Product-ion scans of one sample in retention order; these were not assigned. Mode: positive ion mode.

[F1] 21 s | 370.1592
108.023 ... 7
110.070 ... 4
120.079 ... 7
129.102 ... 4
130.048 ... 7
131.000 ... 10
136.048 ... 31
156.076 ... 6
160.042 ... 6
162.049 ... 5
162.187 ... 8
167.117 ... 4
174.009 ... 5
186.916 ... 5
194.126 ... 5
195.115 ... 19
196.115 ... 24
198.033 ... 6
203.113 ... 6
203.149 ... 6
220.092 ... 6
242.033 ... 5
254.161 ... 21
255.161 ... 24
256.175 ... 4
257.099 ... 100
258.103 ... 13
258.156 ... 4
259.099 ... 7
273.136 ... 6
280.129 ... 6
303.101 ... 7
311.014 ... 6
324.361 ... 6

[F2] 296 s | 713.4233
120.079 ... 15
123.138 ... 12
183.146 ... 17
201.087 ... 12
213.159 ... 17
217.086 ... 12
223.055 ... 12
230.118 ... 31
236.138 ... 12
244.082 ... 12
245.074 ... 12
264.138 ... 12
272.090 ... 12
274.116 ... 12
293.763 ... 12
294.114 ... 13
314.238 ... 11
325.196 ... 11
342.186 ... 13
344.188 ... 16
360.192 ... 11
366.407 ... 12
376.217 ... 23
376.275 ... 11
387.130 ... 12
387.204 ... 48
412.119 ... 11
417.009 ... 14
440.189 ... 11
473.273 ... 100
473.333 ... 11
474.277 ... 38
476.133 ... 11
513.241 ... 15
582.341 ... 13
660.398 ... 15

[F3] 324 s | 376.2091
81.070 ... 8
83.975 ... 6
112.988 ... 5
115.060 ... 7
120.085 ... 6
122.059 ... 7
130.068 ... 5
130.961 ... 7
131.000 ... 11
133.039 ... 5
139.051 ... 8
140.068 ... 5
143.072 ... 5
149.095 ... 6
162.154 ... 5
163.110 ... 6
177.034 ... 6
189.020 ... 20
192.051 ... 7
193.088 ... 5
207.031 ... 11
209.038 ... 8
209.126 ... 6
211.032 ... 7
225.045 ... 7
233.154 ... 6
234.093 ... 6
250.110 ... 5
277.140 ... 100
278.067 ... 8
278.145 ... 20
282.076 ... 6
302.011 ... 6
318.151 ... 7
336.189 ... 6
374.241 ... 5

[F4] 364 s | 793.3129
104.105 ... 12
159.063 ... 11
176.063 ... 13
189.049 ... 10
193.136 ... 11
229.156 ... 13
272.047 ... 11
299.130 ... 11
323.295 ... 11
341.172 ... 10
348.945 ... 14
359.220 ... 12
360.189 ... 11
365.146 ... 15
371.217 ... 11
409.058 ... 10
424.135 ... 15
435.182 ... 10
437.198 ... 24
452.224 ... 17
453.189 ... 100
454.199 ... 14
479.166 ... 12
481.275 ... 13
512.021 ... 11
528.992 ... 10
560.031 ... 10
565.038 ... 12
574.900 ... 11
601.215 ... 11
617.699 ... 10
626.197 ... 10
681.993 ... 12
702.268 ... 11
722.846 ... 11
737.144 ... 13

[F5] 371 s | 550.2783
61.888 ... 9
91.055 ... 11
111.044 ... 9
115.036 ... 11
118.067 ... 28
119.084 ... 36
120.090 ... 11
122.061 ... 10
129.057 ... 10
133.106 ... 10
135.079 ... 16
136.073 ... 23
137.078 ... 16
140.072 ... 11
186.128 ... 9
190.122 ... 8
197.117 ... 8
202.105 ... 10
266.122 ... 8
266.251 ... 8
319.127 ... 11
342.167 ... 8
364.142 ... 9
398.036 ... 9
404.963 ... 10
427.938 ... 10
435.003 ... 8
437.189 ... 100
437.253 ... 11
437.280 ... 9
438.193 ... 13
439.204 ... 10
441.328 ... 9
449.231 ... 8
461.034 ... 8
461.281 ... 11

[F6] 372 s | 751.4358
100.078 ... 14
129.053 ... 9
164.084 ... 12
204.029 ... 11
215.137 ... 8
230.119 ... 10
246.143 ... 10
262.129 ... 9
297.002 ... 11
325.276 ... 8
331.887 ... 8
342.193 ... 9
359.020 ... 8
368.358 ... 9
385.231 ... 8
394.013 ... 9
394.178 ... 9
399.250 ... 8
430.199 ... 9
434.464 ... 12
437.193 ... 100
437.267 ... 17
438.200 ... 23
438.252 ... 8
439.196 ... 15
453.157 ... 12
453.183 ... 14
453.260 ... 9
454.247 ... 8
505.231 ... 11
519.202 ... 8
579.523 ... 8
593.949 ... 8
600.698 ... 9
639.317 ... 9
703.100 ... 8

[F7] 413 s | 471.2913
83.975 ... 13
98.981 ... 10
119.049 ... 10
122.105 ... 10
130.048 ... 16
131.000 ... 15
140.067 ... 11
143.086 ... 13
158.102 ... 15
167.998 ... 13
173.136 ... 16
182.157 ... 16
189.022 ... 16
198.807 ... 14
203.178 ... 11
224.881 ... 10
229.128 ... 12
235.149 ... 15
248.938 ... 10
253.127 ... 14
269.126 ... 14
269.201 ... 13
289.120 ... 15
309.953 ... 12
310.303 ... 16
324.694 ... 11
326.117 ... 13
327.298 ... 14
328.295 ... 12
328.322 ... 11
329.288 ... 11
355.222 ... 13
414.353 ... 11
422.747 ... 10
429.226 ... 15
471.293 ... 100

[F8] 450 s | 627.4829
89.059 ... 12
135.005 ... 10
176.064 ... 9
185.153 ... 8
208.078 ... 10
210.044 ... 9
216.039 ... 7
246.976 ... 9
268.140 ... 8
268.778 ... 8
293.157 ... 8
321.229 ... 9
322.935 ... 8
323.255 ... 9
325.234 ... 100
326.154 ... 10
326.235 ... 28
327.237 ... 26
328.016 ... 8
329.242 ... 9
341.308 ... 11
345.197 ... 9
358.181 ... 9
360.899 ... 10
361.201 ... 8
366.293 ... 9
391.000 ... 11
420.230 ... 11
452.266 ... 10
455.392 ... 8
481.323 ... 8
493.161 ... 9
509.196 ... 9
511.315 ... 11
539.219 ... 8
625.351 ... 10

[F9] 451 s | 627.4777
103.036 ... 7
150.012 ... 8
158.996 ... 7
161.093 ... 7
162.076 ... 7
166.997 ... 6
172.034 ... 6
179.095 ... 7
202.114 ... 7
208.991 ... 6
233.974 ... 7
242.284 ... 7
267.248 ... 7
276.168 ... 7
280.106 ... 8
303.249 ... 7
323.227 ... 7
323.295 ... 7
325.234 ... 100
326.235 ... 18
326.920 ... 7
334.955 ... 8
343.250 ... 6
352.056 ... 6
361.209 ... 8
375.200 ... 7
383.190 ... 7
467.713 ... 10
468.190 ... 6
470.248 ... 7
473.124 ... 6
486.272 ... 6
504.135 ... 7
535.293 ... 7
565.407 ... 6
624.626 ... 6

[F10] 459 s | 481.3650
109.103 ... 14
119.082 ... 13
121.101 ... 14
124.104 ... 12
133.088 ... 13
140.069 ... 13
150.093 ... 17
151.007 ... 13
161.137 ... 14
164.928 ... 19
177.169 ... 11
191.173 ... 13
203.174 ... 13
204.180 ... 13
215.176 ... 21
217.197 ... 12
230.129 ... 12
232.933 ... 14
233.184 ... 16
235.205 ... 14
238.101 ... 12
313.249 ... 11
316.837 ... 11
326.981 ... 12
339.287 ... 16
348.819 ... 11
348.893 ... 11
374.896 ... 13
383.280 ... 13
384.343 ... 13
385.247 ... 12
427.207 ... 11
441.372 ... 21
461.321 ... 12
466.334 ... 11
481.363 ... 100

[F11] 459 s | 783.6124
176.094 ... 5
184.070 ... 4
260.946 ... 5
308.702 ... 4
321.238 ... 7
321.301 ... 4
322.243 ... 9
323.251 ... 9
323.964 ... 4
324.254 ... 7
325.171 ... 4
325.234 ... 100
326.236 ... 11
326.272 ... 4
327.235 ... 6
330.401 ... 4
341.980 ... 4
342.992 ... 4
346.236 ... 4
353.005 ... 4
398.890 ... 4
417.862 ... 5
440.010 ... 4
464.096 ... 4
476.112 ... 5
481.365 ... 18
482.366 ... 12
483.378 ... 4
498.176 ... 4
575.506 ... 4
594.949 ... 4
608.966 ... 4
635.394 ... 5
674.275 ... 4
695.532 ... 5
727.054 ... 4

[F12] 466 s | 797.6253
119.968 ... 6
168.065 ... 7
204.088 ... 7
234.090 ... 6
301.134 ... 8
306.112 ... 6
307.191 ... 8
336.156 ... 7
337.225 ... 7
339.252 ... 100
339.292 ... 21
340.255 ... 17
342.050 ... 6
343.235 ... 8
349.279 ... 6
372.198 ... 8
389.064 ... 6
395.952 ... 8
458.902 ... 8
463.307 ... 7
471.236 ... 6
471.270 ... 8
481.226 ... 7
481.363 ... 63
482.365 ... 53
482.413 ... 6
483.261 ... 8
483.352 ... 7
484.389 ... 6
492.984 ... 7
499.371 ... 7
532.320 ... 7
589.264 ... 6
639.297 ... 7
759.016 ... 8
794.495 ... 8

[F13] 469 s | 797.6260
58.044 ... 9
137.057 ... 8
176.067 ... 8
195.001 ... 10
200.098 ... 13
219.094 ... 15
228.098 ... 9
256.173 ... 9
258.923 ... 11
260.811 ... 13
288.081 ... 9
290.946 ... 9
300.066 ... 8
300.955 ... 11
331.945 ... 11
332.087 ... 8
337.234 ... 13
337.265 ... 9
339.247 ... 100
340.258 ... 25
344.215 ... 12
351.296 ... 15
379.188 ... 10
481.364 ... 62
482.373 ... 22
484.367 ... 12
499.379 ... 10
530.946 ... 10
549.506 ... 9
551.320 ... 9
589.284 ... 8
595.904 ... 8
775.393 ... 11
778.274 ... 8
793.538 ... 8
795.544 ... 12

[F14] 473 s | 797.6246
133.088 ... 6
134.998 ... 5
176.063 ... 4
182.871 ... 5
192.217 ... 4
199.121 ... 6
201.117 ... 5
230.162 ... 5
244.810 ... 5
249.177 ... 4
281.916 ... 4
283.092 ... 4
302.938 ... 5
333.207 ... 5
339.249 ... 100
340.253 ... 23
355.151 ... 4
363.066 ... 5
363.312 ... 7
381.200 ... 4
387.012 ... 5
391.244 ... 5
459.247 ... 5
473.283 ... 4
478.957 ... 4
479.349 ... 5
480.356 ... 11
482.372 ... 7
489.178 ... 4
500.334 ... 4
592.962 ... 4
604.563 ... 4
638.478 ... 4
685.433 ... 4
795.528 ... 5
797.614 ... 5

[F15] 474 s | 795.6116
136.065 ... 6
175.039 ... 8
200.796 ... 6
205.896 ... 7
210.226 ... 7
239.123 ... 6
252.221 ... 6
270.812 ... 6
315.204 ... 6
322.195 ... 7
335.249 ... 6
339.064 ... 6
339.250 ... 100
339.316 ... 7
340.251 ... 21
353.909 ... 7
380.056 ... 6
403.245 ... 7
409.271 ... 6
453.184 ... 7
456.189 ... 6
457.230 ... 6
458.966 ... 9
467.093 ... 6
479.350 ... 18
480.349 ... 9
481.362 ... 11
481.981 ... 8
496.438 ... 7
518.940 ... 8
539.186 ... 7
548.965 ... 7
553.343 ... 7
584.386 ... 6
708.249 ... 7
793.511 ... 6

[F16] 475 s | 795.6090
124.911 ... 8
126.956 ... 8
151.009 ... 7
176.062 ... 7
254.797 ... 8
263.066 ... 6
267.216 ... 7
328.236 ... 6
334.198 ... 6
338.025 ... 6
339.251 ... 100
340.255 ... 27
341.263 ... 8
355.267 ... 7
358.053 ... 7
381.335 ... 9
392.314 ... 7
426.229 ... 7
427.301 ... 7
448.107 ... 8
469.287 ... 6
479.347 ... 22
480.343 ... 7
509.199 ... 6
512.394 ... 7
525.349 ... 8
539.384 ... 8
567.687 ... 8
568.772 ... 8
579.126 ... 7
606.456 ... 6
663.467 ... 6
696.175 ... 7
736.037 ... 7
782.660 ... 9
793.212 ... 8

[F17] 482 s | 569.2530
112.092 ... 14
115.034 ... 11
116.912 ... 14
136.009 ... 20
143.051 ... 12
157.116 ... 15
161.795 ... 17
166.061 ... 13
172.987 ... 13
177.113 ... 20
179.066 ... 11
195.041 ... 11
198.129 ... 13
208.934 ... 12
235.110 ... 13
262.998 ... 12
284.290 ... 10
288.081 ... 10
290.193 ... 18
292.225 ... 16
311.285 ... 10
313.203 ... 11
343.353 ... 14
370.360 ... 13
375.046 ... 10
406.962 ... 10
413.266 ... 13
419.187 ... 11
430.987 ... 13
435.170 ... 22
459.247 ... 12
479.162 ... 12
513.326 ... 11
515.089 ... 10
567.305 ... 19
569.251 ... 100

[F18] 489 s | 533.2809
134.021 ... 10
152.953 ... 8
164.008 ... 11
174.875 ... 11
176.065 ... 8
184.888 ... 12
209.146 ... 9
233.033 ... 8
237.044 ... 9
242.294 ... 9
279.033 ... 8
286.834 ... 10
295.258 ... 11
304.230 ... 8
312.141 ... 11
325.250 ... 10
331.229 ... 9
337.214 ... 8
338.972 ... 11
347.254 ... 8
361.897 ... 13
363.171 ... 8
365.259 ... 7
371.164 ... 9
397.160 ... 12
425.237 ... 8
433.152 ... 9
441.300 ... 10
447.178 ... 11
448.188 ... 6
467.137 ... 10
473.068 ... 8
498.336 ... 8
531.376 ... 9
531.418 ... 11
533.277 ... 100

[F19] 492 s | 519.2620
101.072 ... 7
120.987 ... 9
136.048 ... 7
147.121 ... 10
195.041 ... 9
201.126 ... 8
235.128 ... 7
243.145 ... 9
243.291 ... 7
251.117 ... 9
259.189 ... 7
262.792 ... 6
267.174 ... 7
276.901 ... 7
307.107 ... 8
308.119 ... 7
327.232 ... 7
343.087 ... 8
344.872 ... 7
358.313 ... 8
360.714 ... 8
361.141 ... 6
364.177 ... 12
369.140 ... 9
371.723 ... 7
415.334 ... 7
417.349 ... 7
419.249 ... 6
480.345 ... 7
497.355 ... 9
498.393 ... 6
501.362 ... 6
504.309 ... 10
517.302 ... 8
517.385 ... 6
519.261 ... 100

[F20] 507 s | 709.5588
86.096 ... 13
134.996 ... 10
139.038 ... 12
140.073 ... 11
144.061 ... 12
217.086 ... 12
243.298 ... 10
259.727 ... 13
269.042 ... 16
270.986 ... 15
276.918 ... 10
276.941 ... 13
293.239 ... 11
299.206 ... 11
337.141 ... 13
353.267 ... 100
353.313 ... 25
354.267 ... 42
356.190 ... 12
367.215 ... 10
377.155 ... 10
377.329 ... 14
378.302 ... 42
378.339 ... 31
379.284 ... 68
379.330 ... 11
380.283 ... 16
463.330 ... 10
520.274 ... 11
551.372 ... 11
552.324 ... 10
564.940 ... 11
567.328 ... 11
572.387 ... 11
635.935 ... 11
663.432 ... 11

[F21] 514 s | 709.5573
117.116 ... 10
145.902 ... 10
148.851 ... 11
162.068 ... 12
204.083 ... 12
221.017 ... 11
233.124 ... 14
283.711 ... 17
284.153 ... 11
305.243 ... 12
314.760 ... 10
331.218 ... 11
337.028 ... 13
349.266 ... 14
350.294 ... 15
353.266 ... 67
354.268 ... 27
373.212 ... 11
379.281 ... 100
380.287 ... 30
381.204 ... 14
381.371 ... 10
398.017 ... 11
411.288 ... 11
427.191 ... 12
463.342 ... 16
499.277 ... 12
499.335 ... 14
524.489 ... 18
566.513 ... 11
569.544 ... 12
575.172 ... 12
608.392 ... 11
663.503 ... 12
707.404 ... 11
707.637 ... 12

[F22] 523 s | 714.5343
110.020 ... 11
133.088 ... 17
134.108 ... 14
150.983 ... 10
177.114 ... 17
179.031 ... 13
182.887 ... 11
184.072 ... 11
195.010 ... 21
209.123 ... 12
216.972 ... 11
235.976 ... 11
236.245 ... 11
247.235 ... 14
265.257 ... 11
281.248 ... 12
283.261 ... 100
284.268 ... 18
302.194 ... 12
302.931 ... 10
306.004 ... 10
312.043 ... 14
325.999 ... 10
327.293 ... 10
367.317 ... 12
368.286 ... 12
370.291 ... 11
381.300 ... 15
385.208 ... 13
458.302 ... 10
460.355 ... 11
466.256 ... 12
528.754 ... 10
693.556 ... 10
697.503 ... 18
698.504 ... 14

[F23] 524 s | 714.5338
114.125 ... 9
133.082 ... 15
138.132 ... 11
184.078 ... 9
239.163 ... 9
253.181 ... 11
256.813 ... 8
259.013 ... 8
281.255 ... 9
283.260 ... 100
284.266 ... 29
286.271 ... 10
299.278 ... 9
345.042 ... 8
355.129 ... 10
367.282 ... 9
368.276 ... 19
374.834 ... 8
376.274 ... 9
378.275 ... 11
389.190 ... 9
389.296 ... 8
395.347 ... 9
462.345 ... 8
487.781 ... 10
500.081 ... 9
523.492 ... 10
524.474 ... 9
528.402 ... 9
590.974 ... 10
613.290 ... 8
674.465 ... 8
694.466 ... 8
711.225 ... 8
711.478 ... 13
714.543 ... 16

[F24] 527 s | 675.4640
62.998 ... 12
81.069 ... 17
85.934 ... 12
87.041 ... 12
99.978 ... 10
131.091 ... 18
155.020 ... 14
176.067 ... 11
204.094 ... 13
206.918 ... 13
227.135 ... 12
235.128 ... 14
237.092 ... 11
250.261 ... 15
255.207 ... 12
262.219 ... 11
283.258 ... 15
284.264 ... 13
300.094 ... 12
310.027 ... 12
335.253 ... 15
339.994 ... 13
347.950 ... 11
350.213 ... 38
351.217 ... 11
353.281 ... 15
367.294 ... 13
377.239 ... 10
409.291 ... 12
436.959 ... 12
513.317 ... 12
525.338 ... 19
535.150 ... 12
672.430 ... 17
673.294 ... 11
675.466 ... 100

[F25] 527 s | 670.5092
89.061 ... 10
135.003 ... 11
144.068 ... 8
164.915 ... 11
175.103 ... 9
176.070 ... 10
187.908 ... 9
207.997 ... 10
218.092 ... 9
229.171 ... 10
245.133 ... 8
247.111 ... 12
257.218 ... 9
261.013 ... 8
265.156 ... 9
281.866 ... 11
283.189 ... 8
283.262 ... 100
284.262 ... 14
311.285 ... 9
317.999 ... 11
323.245 ... 9
369.286 ... 12
384.307 ... 11
496.398 ... 9
498.806 ... 12
529.380 ... 8
537.761 ... 11
565.804 ... 10
575.506 ... 8
578.521 ... 9
579.525 ... 10
610.895 ... 9
630.422 ... 12
668.413 ... 9
668.649 ... 8

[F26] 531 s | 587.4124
115.036 ... 6
118.084 ... 7
125.100 ... 5
126.064 ... 8
131.882 ... 8
148.054 ... 7
164.874 ... 7
169.064 ... 5
176.067 ... 7
205.796 ... 6
241.101 ... 4
242.105 ... 5
272.969 ... 5
283.262 ... 7
284.272 ... 7
285.263 ... 6
286.271 ... 6
337.269 ... 7
368.342 ... 6
377.313 ... 6
382.314 ... 6
417.146 ... 6
442.386 ... 5
460.343 ... 5
471.218 ... 5
499.285 ... 8
511.908 ... 8
515.914 ... 6
540.604 ... 7
542.737 ... 5
565.426 ... 9
567.417 ... 6
572.467 ... 6
584.444 ... 6
585.453 ... 5
587.414 ... 100

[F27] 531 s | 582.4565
58.914 ... 5
75.041 ... 7
87.041 ... 6
95.086 ... 7
118.084 ... 6
127.109 ... 7
127.127 ... 8
133.088 ... 8
145.832 ... 5
146.943 ... 7
150.131 ... 6
155.138 ... 7
201.146 ... 5
221.156 ... 6
221.815 ... 5
226.216 ... 6
227.920 ... 6
242.278 ... 5
243.291 ... 8
270.266 ... 6
281.102 ... 5
283.263 ... 100
283.707 ... 6
284.266 ... 27
285.268 ... 7
291.193 ... 8
293.167 ... 6
302.122 ... 6
313.195 ... 5
317.127 ... 6
390.116 ... 7
391.279 ... 9
439.379 ... 29
440.383 ... 21
461.743 ... 5
495.729 ... 6

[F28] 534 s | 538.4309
77.917 ... 14
88.079 ... 9
115.128 ... 10
123.082 ... 11
128.897 ... 12
133.088 ... 12
135.007 ... 13
141.132 ... 11
162.051 ... 13
172.982 ... 12
175.032 ... 9
176.044 ... 9
204.055 ... 12
207.036 ... 12
223.076 ... 10
225.041 ... 12
233.984 ... 10
253.175 ... 9
256.260 ... 20
267.775 ... 10
279.152 ... 11
282.278 ... 39
283.263 ... 100
284.264 ... 54
305.014 ... 13
311.294 ... 12
312.296 ... 12
321.122 ... 9
322.327 ... 9
331.297 ... 10
340.335 ... 14
347.039 ... 12
355.064 ... 13
377.097 ... 13
406.104 ... 13
536.484 ... 11

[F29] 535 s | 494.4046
97.068 ... 5
103.859 ... 9
139.075 ... 7
140.059 ... 6
176.062 ... 7
179.106 ... 6
198.860 ... 5
200.087 ... 10
209.874 ... 5
211.155 ... 5
224.095 ... 6
232.929 ... 5
233.118 ... 4
261.109 ... 6
282.941 ... 6
283.149 ... 7
283.262 ... 100
283.305 ... 17
284.265 ... 43
285.267 ... 5
290.241 ... 5
307.109 ... 6
308.167 ... 5
344.178 ... 5
359.220 ... 5
375.200 ... 6
383.143 ... 6
400.789 ... 5
403.316 ... 4
418.992 ... 6
429.329 ... 7
441.224 ... 8
454.654 ... 6
479.327 ... 6
492.309 ... 6
492.490 ... 5

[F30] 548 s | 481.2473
160.204 ... 10
179.180 ... 10
184.889 ... 10
187.005 ... 9
213.138 ... 9
224.065 ... 6
225.041 ... 8
233.100 ... 8
239.129 ... 13
264.843 ... 7
275.079 ... 29
283.259 ... 9
284.237 ... 9
286.346 ... 7
303.025 ... 9
303.270 ... 8
310.122 ... 12
326.995 ... 9
329.194 ... 9
330.852 ... 14
333.182 ... 8
339.185 ... 9
341.311 ... 6
382.043 ... 11
382.291 ... 11
405.211 ... 7
424.237 ... 7
425.185 ... 17
426.190 ... 21
431.383 ... 11
449.312 ... 7
470.869 ... 9
478.427 ... 6
479.258 ... 22
479.333 ... 11
481.249 ... 100

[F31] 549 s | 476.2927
111.075 ... 9
127.075 ... 9
135.000 ... 7
144.078 ... 12
195.041 ... 8
200.940 ... 8
215.047 ... 7
221.215 ... 8
225.034 ... 9
243.205 ... 9
259.173 ... 8
263.047 ... 7
275.128 ... 8
291.078 ... 48
292.113 ... 6
307.118 ... 8
312.887 ... 8
335.333 ... 8
346.880 ... 7
347.138 ... 72
347.182 ... 14
348.147 ... 15
365.867 ... 8
376.325 ... 9
403.203 ... 100
403.493 ... 10
404.205 ... 21
404.251 ... 7
405.212 ... 10
417.343 ... 7
425.187 ... 12
439.289 ... 7
459.263 ... 22
460.276 ... 16
473.362 ... 12
474.479 ... 11

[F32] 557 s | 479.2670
81.069 ... 13
100.072 ... 13
105.072 ... 7
111.109 ... 7
121.040 ... 9
176.086 ... 10
187.914 ... 7
191.999 ... 8
192.095 ... 12
216.922 ... 8
221.135 ... 10
223.054 ... 8
228.936 ... 9
242.278 ... 11
247.198 ... 8
267.121 ... 9
273.153 ... 7
285.186 ... 8
292.296 ... 10
323.173 ... 7
339.294 ... 8
347.139 ... 9
355.428 ... 14
360.249 ... 10
363.191 ... 8
381.302 ... 11
403.204 ... 10
425.190 ... 10
427.362 ... 7
427.404 ... 12
437.274 ... 11
437.307 ... 10
445.325 ... 8
477.353 ... 10
477.453 ... 8
479.267 ... 100

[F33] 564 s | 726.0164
101.096 ... 2
117.091 ... 11
118.088 ... 2
157.105 ... 2
161.148 ... 2
173.110 ... 2
175.133 ... 5
186.123 ... 9
200.171 ... 2
206.167 ... 2
210.122 ... 2
211.126 ... 2
213.124 ... 2
215.142 ... 5
233.171 ... 4
244.169 ... 2
273.186 ... 3
273.695 ... 3
285.243 ... 2
289.225 ... 2
292.232 ... 2
293.242 ... 2
302.709 ... 4
384.229 ... 2
505.421 ... 2
506.650 ... 2
551.329 ... 2
681.478 ... 2
685.435 ... 100
685.594 ... 2
686.439 ... 45
687.442 ... 14
688.444 ... 3
705.591 ... 2
722.541 ... 3

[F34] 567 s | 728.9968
117.087 ... 4
157.101 ... 3
158.127 ... 2
175.128 ... 2
183.038 ... 2
184.072 ... 2
186.124 ... 2
203.130 ... 2
215.142 ... 4
234.105 ... 2
244.163 ... 2
255.155 ... 3
257.952 ... 2
273.179 ... 3
302.212 ... 2
311.295 ... 5
353.210 ... 2
389.246 ... 2
429.313 ... 2
437.990 ... 2
446.140 ... 3
514.692 ... 2
558.508 ... 2
561.364 ... 2
617.912 ... 2
638.444 ... 2
685.344 ... 2
685.435 ... 100
686.251 ... 2
686.438 ... 43
687.442 ... 16
687.542 ... 3
688.452 ... 3
709.568 ... 3
726.558 ... 2
729.004 ... 6

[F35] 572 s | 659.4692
80.951 ... 3
97.060 ... 4
125.129 ... 4
133.081 ... 4
135.002 ... 4
164.007 ... 7
179.180 ... 4
204.083 ... 4
204.978 ... 4
208.000 ... 4
227.125 ... 4
258.942 ... 4
311.263 ... 4
311.286 ... 4
312.295 ... 8
313.297 ... 8
315.211 ... 4
327.228 ... 3
335.067 ... 4
383.136 ... 4
439.199 ... 9
471.196 ... 4
488.844 ... 4
495.264 ... 28
499.400 ... 3
522.573 ... 4
524.920 ... 5
551.327 ... 17
557.376 ... 4
601.624 ... 4
607.387 ... 19
613.388 ... 5
639.171 ... 4
656.436 ... 8
657.351 ... 4
659.468 ... 100

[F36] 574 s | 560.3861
87.045 ... 6
110.066 ... 7
155.013 ... 7
158.122 ... 7
197.034 ... 7
215.047 ... 12
253.099 ... 6
271.111 ... 7
280.909 ... 8
291.087 ... 14
292.092 ... 7
311.187 ... 8
328.961 ... 7
347.143 ... 35
347.197 ... 6
348.143 ... 12
356.337 ... 7
397.066 ... 8
403.203 ... 100
404.112 ... 8
404.206 ... 10
406.197 ... 6
425.323 ... 7
430.501 ... 6
433.360 ... 6
459.267 ... 82
460.266 ... 22
461.269 ... 7
489.113 ... 6
511.302 ... 7
515.332 ... 21
516.342 ... 25
516.399 ... 8
523.361 ... 6
536.351 ... 6
560.383 ... 7

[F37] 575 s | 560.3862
91.053 ... 8
123.120 ... 6
131.086 ... 7
138.053 ... 8
163.159 ... 8
181.091 ... 7
183.173 ... 8
197.031 ... 6
203.099 ... 6
211.201 ... 6
259.167 ... 6
271.104 ... 12
283.256 ... 6
291.077 ... 9
298.904 ... 6
311.297 ... 6
345.275 ... 7
347.140 ... 33
348.151 ... 6
372.253 ... 6
399.243 ... 6
402.320 ... 6
403.203 ... 100
403.251 ... 14
404.206 ... 24
406.730 ... 6
441.162 ... 6
459.262 ... 66
460.264 ... 13
485.191 ... 7
501.229 ... 6
502.396 ... 6
515.324 ... 20
516.333 ... 15
536.365 ... 6
557.408 ... 8

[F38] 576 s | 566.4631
86.103 ... 8
137.055 ... 5
157.119 ... 5
161.020 ... 5
169.048 ... 6
176.062 ... 6
181.163 ... 6
184.904 ... 5
221.860 ... 5
224.208 ... 5
257.138 ... 5
268.928 ... 5
277.209 ... 7
282.279 ... 9
283.263 ... 5
284.284 ... 8
284.307 ... 5
285.294 ... 6
308.112 ... 5
311.294 ... 100
312.297 ... 33
314.323 ... 5
322.149 ... 5
327.221 ... 5
343.305 ... 6
344.175 ... 6
351.143 ... 7
356.220 ... 5
377.332 ... 5
389.375 ... 5
407.323 ... 5
422.164 ... 5
496.310 ... 5
520.336 ... 6
563.424 ... 9
564.379 ... 6

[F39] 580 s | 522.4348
109.102 ... 13
147.114 ... 10
153.051 ... 13
158.089 ... 11
180.778 ... 13
183.121 ... 10
199.000 ... 11
203.016 ... 12
231.131 ... 13
235.162 ... 12
252.170 ... 12
269.137 ... 10
280.233 ... 16
283.149 ... 10
295.128 ... 10
300.231 ... 12
311.293 ... 100
312.298 ... 23
321.201 ... 11
337.232 ... 10
348.147 ... 13
352.049 ... 10
352.220 ... 13
363.312 ... 13
367.203 ... 10
369.358 ... 11
382.345 ... 13
384.334 ... 11
386.106 ... 13
435.377 ... 10
475.427 ... 10
479.270 ... 13
480.150 ... 11
482.300 ... 14
505.340 ... 11
520.433 ... 12

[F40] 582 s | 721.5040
96.923 ... 12
117.094 ... 12
135.000 ... 13
179.106 ... 12
183.175 ... 13
184.091 ... 13
185.069 ... 12
185.115 ... 12
237.117 ... 13
239.237 ... 13
315.056 ... 13
324.171 ... 11
339.305 ... 14
340.184 ... 13
356.204 ... 12
386.906 ... 12
407.290 ... 11
481.433 ... 13
495.249 ... 17
495.283 ... 21
504.312 ... 12
521.269 ... 13
546.334 ... 13
551.331 ... 19
556.329 ... 13
561.480 ... 22
571.321 ... 12
583.492 ... 12
607.386 ... 17
608.399 ... 19
663.452 ... 29
664.454 ... 12
685.437 ... 100
686.466 ... 14
686.589 ... 12
703.452 ... 14

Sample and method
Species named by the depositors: Homo sapiens
Acquired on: maXis
Preparation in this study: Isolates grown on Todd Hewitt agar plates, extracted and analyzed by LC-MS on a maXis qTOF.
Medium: Todd Hewitt agar
Material: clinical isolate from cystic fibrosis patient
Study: CF Strains Todd Hewitt Agar
MassIVE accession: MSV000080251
